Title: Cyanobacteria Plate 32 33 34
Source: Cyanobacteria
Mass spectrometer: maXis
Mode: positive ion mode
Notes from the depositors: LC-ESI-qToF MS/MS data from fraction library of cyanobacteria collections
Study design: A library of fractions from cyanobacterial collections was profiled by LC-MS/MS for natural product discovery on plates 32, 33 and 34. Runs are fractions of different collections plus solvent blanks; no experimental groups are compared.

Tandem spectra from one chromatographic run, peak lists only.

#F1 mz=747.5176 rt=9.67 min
# mass | RelativeIntensity
747.515 | 96
497.309 | 46
218.140 | 53
217.145 | 154
216.142 | 999

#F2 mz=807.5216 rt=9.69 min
# mass | RelativeIntensity
807.522 | 999
805.504 | 488
789.524 | 50
721.447 | 50
720.433 | 77
719.433 | 125
679.403 | 48
678.421 | 51
677.444 | 55
672.391 | 47
639.395 | 51
579.315 | 54
569.324 | 67
553.296 | 124
551.280 | 47
507.407 | 77
498.309 | 99
497.306 | 355
495.294 | 68
413.269 | 62
357.145 | 53
335.218 | 54
314.273 | 98
313.275 | 135
219.171 | 51
145.099 | 67
131.089 | 46
127.043 | 62

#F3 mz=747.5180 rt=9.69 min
# mass | RelativeIntensity
747.515 | 102
743.499 | 41
497.311 | 49
218.139 | 57
217.144 | 153
216.141 | 999

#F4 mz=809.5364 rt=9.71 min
# mass | RelativeIntensity
809.535 | 999
807.664 | 56
807.516 | 960
806.507 | 451
805.509 | 415
719.439 | 63
681.425 | 70
679.407 | 62
629.472 | 66
613.466 | 57
612.473 | 66
551.284 | 87
550.269 | 64
549.276 | 58
535.287 | 108
524.293 | 91
507.403 | 90
499.313 | 88
498.303 | 136
497.309 | 345
495.297 | 85
469.268 | 60
414.267 | 106
351.255 | 65
335.255 | 62
313.273 | 102
243.082 | 58
239.239 | 77

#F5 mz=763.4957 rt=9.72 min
# mass | RelativeIntensity
763.499 | 999
761.478 | 61
599.423 | 59
585.451 | 76
563.465 | 65
535.291 | 122
471.280 | 78
470.358 | 39
470.281 | 90
469.274 | 199
317.209 | 103
286.237 | 40
285.245 | 39
211.203 | 68
147.115 | 82

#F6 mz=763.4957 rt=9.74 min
# mass | RelativeIntensity
763.496 | 999
599.425 | 55
587.470 | 73
563.461 | 69
561.445 | 47
536.297 | 60
535.292 | 79
497.313 | 72
470.277 | 72
469.277 | 410
413.268 | 78
374.257 | 69
373.259 | 162
318.220 | 45
317.206 | 74
285.242 | 142
263.171 | 50
243.083 | 68
211.204 | 79
193.194 | 53
163.109 | 75
151.109 | 73
133.108 | 77

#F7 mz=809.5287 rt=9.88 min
# mass | RelativeIntensity
809.534 | 172
807.522 | 999
790.511 | 73
789.517 | 65
680.451 | 59
625.393 | 94
583.347 | 69
571.331 | 53
570.330 | 92
569.328 | 125
541.287 | 48
498.312 | 74
497.310 | 233
457.207 | 58
415.272 | 103
415.156 | 58
414.274 | 104
413.269 | 124
387.125 | 52
385.186 | 84
373.109 | 104
315.106 | 65
313.274 | 77
301.089 | 126
257.188 | 59
232.120 | 155
201.036 | 86
185.042 | 64

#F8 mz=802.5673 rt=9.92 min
# mass | RelativeIntensity
802.569 | 52
762.486 | 42
761.479 | 43
721.450 | 48
641.424 | 52
590.484 | 102
589.480 | 186
587.462 | 66
547.433 | 57
507.405 | 57
497.313 | 48
480.373 | 44
479.371 | 175
467.373 | 44
414.270 | 175
413.266 | 999
349.236 | 50
333.241 | 111
314.277 | 76
313.272 | 494
301.142 | 60
285.242 | 117
275.199 | 43
269.173 | 47
259.204 | 134
131.086 | 47

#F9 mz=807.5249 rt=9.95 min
# mass | RelativeIntensity
807.525 | 999
789.513 | 29
762.483 | 64
761.480 | 107
722.451 | 40
721.448 | 79
682.422 | 40
681.418 | 143
569.329 | 39
498.310 | 30
497.309 | 114
415.273 | 72
414.270 | 354
413.266 | 645
314.278 | 38
313.272 | 32
301.143 | 64
301.088 | 30

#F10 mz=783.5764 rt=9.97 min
# mass | RelativeIntensity
414.270 | 122
413.267 | 493
394.302 | 248
393.299 | 999
301.141 | 51

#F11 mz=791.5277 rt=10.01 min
# mass | RelativeIntensity
791.526 | 999
789.516 | 83
629.475 | 35
613.481 | 44
597.362 | 47
591.496 | 44
569.331 | 35
536.293 | 30
535.286 | 203
498.314 | 153
497.309 | 175
491.262 | 44
475.326 | 37
413.262 | 37
338.273 | 68
317.207 | 57
313.272 | 95
287.149 | 58
285.240 | 99
275.207 | 49
239.238 | 36
136.120 | 36
97.030 | 30

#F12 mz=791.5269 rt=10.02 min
# mass | RelativeIntensity
791.526 | 999
789.516 | 186
632.485 | 110
631.492 | 55
590.497 | 45
559.431 | 53
535.288 | 170
497.312 | 289
480.378 | 74
479.375 | 44
413.265 | 155
349.238 | 59
313.272 | 51
285.240 | 77
260.209 | 43
189.128 | 76
173.135 | 43
157.099 | 45
147.114 | 43

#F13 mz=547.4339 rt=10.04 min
# mass | RelativeIntensity
547.434 | 999
545.396 | 78
531.439 | 122
413.261 | 150
317.209 | 72
294.218 | 88
293.208 | 98
291.201 | 61
276.202 | 120
275.201 | 235
257.199 | 81
239.237 | 74
235.176 | 49
221.226 | 82
147.123 | 101
107.088 | 52

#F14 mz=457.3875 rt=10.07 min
# mass | RelativeIntensity
415.267 | 435
414.267 | 621
413.262 | 999
407.349 | 561
389.342 | 381
251.200 | 178
233.221 | 283
231.137 | 883
211.135 | 427
185.118 | 519
167.106 | 580
137.097 | 267
121.100 | 257

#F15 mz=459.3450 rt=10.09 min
# mass | RelativeIntensity
459.344 | 999
457.329 | 77
407.353 | 170
393.291 | 65
389.344 | 162
251.199 | 198
232.139 | 161
231.135 | 320
221.224 | 56
185.121 | 58
168.112 | 72
167.107 | 138
155.106 | 53
139.110 | 117
137.095 | 97
107.087 | 92

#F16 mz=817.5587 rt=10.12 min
# mass | RelativeIntensity
815.527 | 113
636.474 | 82
635.471 | 68
537.305 | 55
521.309 | 55
517.277 | 201
497.317 | 42
431.286 | 52
430.246 | 48
429.288 | 105
429.239 | 139
428.284 | 328
427.283 | 831
425.354 | 60
415.274 | 56
414.270 | 308
413.266 | 999
359.257 | 63
333.243 | 114
313.272 | 42
301.139 | 152
240.087 | 40
172.006 | 68
133.100 | 74

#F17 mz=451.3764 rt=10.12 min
# mass | RelativeIntensity
451.378 | 390
414.271 | 129
413.267 | 999
209.158 | 47

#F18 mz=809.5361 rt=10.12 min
# mass | RelativeIntensity
809.538 | 519
807.519 | 999
763.481 | 83
762.483 | 80
761.489 | 118
722.447 | 85
721.456 | 114
712.442 | 75
681.426 | 81
579.323 | 58
569.338 | 121
498.309 | 151
497.311 | 270
432.272 | 71
421.323 | 78
417.277 | 80
416.279 | 162
415.273 | 522
414.271 | 464
413.269 | 379
337.099 | 93
333.201 | 94
302.093 | 67
301.142 | 170
301.097 | 69
286.244 | 78
285.222 | 91
105.073 | 67

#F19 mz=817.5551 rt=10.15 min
# mass | RelativeIntensity
817.547 | 90
815.596 | 44
815.531 | 67
521.316 | 42
518.279 | 42
517.279 | 49
429.245 | 163
428.289 | 266
427.445 | 48
427.282 | 772
415.276 | 54
414.270 | 358
413.266 | 999
301.140 | 155

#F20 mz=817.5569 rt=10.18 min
# mass | RelativeIntensity
815.522 | 147
543.305 | 52
521.309 | 55
517.275 | 44
430.242 | 62
429.287 | 76
429.244 | 114
428.286 | 242
427.281 | 696
414.270 | 209
413.265 | 999
375.311 | 40
333.233 | 54
301.140 | 95
149.094 | 70

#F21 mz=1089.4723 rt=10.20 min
# mass | RelativeIntensity
1089.469 | 185
741.202 | 101
740.207 | 235
739.208 | 463
738.215 | 362
737.210 | 999
713.214 | 51
712.212 | 200
711.209 | 104
710.215 | 307
709.215 | 346
708.212 | 48
691.198 | 53
684.218 | 53
681.218 | 110
680.196 | 80
593.159 | 58
577.155 | 102
575.155 | 142
549.152 | 51
547.157 | 90
531.143 | 121
503.130 | 58
493.137 | 69
491.139 | 89

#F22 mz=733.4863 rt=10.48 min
# mass | RelativeIntensity
733.487 | 999
731.535 | 87
731.335 | 59
520.296 | 60
519.294 | 145
456.267 | 67
455.260 | 110
369.257 | 54
363.195 | 67
271.226 | 131
261.217 | 61
197.189 | 86

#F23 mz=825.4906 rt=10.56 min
# mass | RelativeIntensity
825.490 | 999
823.510 | 50
822.526 | 60
792.520 | 41
791.520 | 109
790.518 | 403
789.619 | 85
789.514 | 839
625.452 | 41
617.513 | 36
605.483 | 41
589.470 | 49
588.473 | 73
587.466 | 54
533.274 | 116
527.377 | 35
507.412 | 47
497.311 | 104
495.305 | 55
477.248 | 39
387.210 | 44
350.239 | 48
349.242 | 57
315.278 | 36
314.281 | 53
313.272 | 176
276.210 | 38
257.191 | 56

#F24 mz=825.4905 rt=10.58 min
# mass | RelativeIntensity
825.488 | 999
823.559 | 42
823.520 | 33
822.512 | 67
821.523 | 73
792.523 | 37
791.522 | 110
790.518 | 368
789.512 | 607
626.444 | 31
605.478 | 29
589.469 | 38
588.479 | 54
534.272 | 60
533.270 | 94
527.383 | 37
497.313 | 57
496.300 | 28
477.231 | 57
315.277 | 28
314.275 | 81
313.278 | 163
287.138 | 38
275.205 | 33
257.190 | 35

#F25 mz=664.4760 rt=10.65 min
# mass | RelativeIntensity
664.477 | 235
438.273 | 59
437.271 | 203
436.268 | 999

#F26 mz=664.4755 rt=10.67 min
# mass | RelativeIntensity
664.475 | 216
437.270 | 206
436.267 | 999

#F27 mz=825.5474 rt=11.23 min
# mass | RelativeIntensity
825.549 | 999
822.589 | 50
642.516 | 38
548.330 | 149
547.324 | 250
525.337 | 57
520.293 | 79
519.294 | 176
497.304 | 60
363.289 | 70
335.257 | 102
290.258 | 39
166.098 | 60
165.112 | 163
164.116 | 112
145.047 | 70
109.098 | 67
105.069 | 41

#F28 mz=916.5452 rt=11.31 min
# mass | RelativeIntensity
774.521 | 57
687.447 | 119
686.434 | 224
685.435 | 213
255.099 | 84
254.099 | 999
250.158 | 65
172.097 | 290

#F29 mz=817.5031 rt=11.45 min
# mass | RelativeIntensity
813.541 | 65
771.489 | 111
751.524 | 74
750.517 | 452
749.516 | 999
649.434 | 91
591.250 | 61
535.316 | 67
521.308 | 170
469.278 | 89
259.076 | 86
254.099 | 99
154.103 | 53

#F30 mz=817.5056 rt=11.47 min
# mass | RelativeIntensity
771.488 | 67
751.517 | 152
750.620 | 60
750.520 | 459
749.516 | 999
591.245 | 50
521.311 | 125
470.278 | 97
469.275 | 116
299.065 | 137
285.236 | 74
151.120 | 51

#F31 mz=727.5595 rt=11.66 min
# mass | RelativeIntensity
727.557 | 999
725.589 | 52
725.513 | 109
687.445 | 91
686.440 | 428
685.435 | 841
471.319 | 75
446.301 | 136
445.306 | 421

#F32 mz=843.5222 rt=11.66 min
# mass | RelativeIntensity
841.685 | 53
797.507 | 65
777.535 | 106
776.538 | 330
775.663 | 44
775.531 | 999
519.296 | 59
498.314 | 42
497.305 | 99

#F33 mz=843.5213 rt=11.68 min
# mass | RelativeIntensity
841.690 | 104
797.505 | 41
777.544 | 161
776.535 | 447
775.532 | 999
520.294 | 52
519.293 | 87
497.310 | 267

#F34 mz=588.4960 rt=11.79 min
# mass | RelativeIntensity
588.496 | 999
586.463 | 72
573.496 | 81
335.262 | 117
313.273 | 123
261.217 | 83

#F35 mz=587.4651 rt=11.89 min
# mass | RelativeIntensity
587.464 | 999
585.455 | 41
335.187 | 59
313.271 | 58

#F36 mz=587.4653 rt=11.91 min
# mass | RelativeIntensity
587.465 | 999
585.444 | 40

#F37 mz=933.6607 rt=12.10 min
# mass | RelativeIntensity
933.660 | 999
930.717 | 164
929.707 | 171
311.286 | 46
310.281 | 142
309.278 | 196
278.218 | 70
233.189 | 46

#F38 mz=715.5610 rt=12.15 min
# mass | RelativeIntensity
715.560 | 999
713.594 | 99
712.464 | 73
646.420 | 67
523.465 | 102
459.321 | 61
446.309 | 210
445.304 | 609
313.277 | 86

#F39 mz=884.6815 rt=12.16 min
# mass | RelativeIntensity
884.683 | 494
751.538 | 43
353.305 | 46
310.281 | 270
309.279 | 999
277.214 | 140
259.204 | 53
233.192 | 173
165.088 | 57
147.083 | 44
133.085 | 51
121.105 | 50
121.066 | 68

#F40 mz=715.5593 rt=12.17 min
# mass | RelativeIntensity
715.560 | 999
647.423 | 27
523.473 | 34
447.309 | 29
446.307 | 132
445.304 | 504
313.265 | 38
285.243 | 31
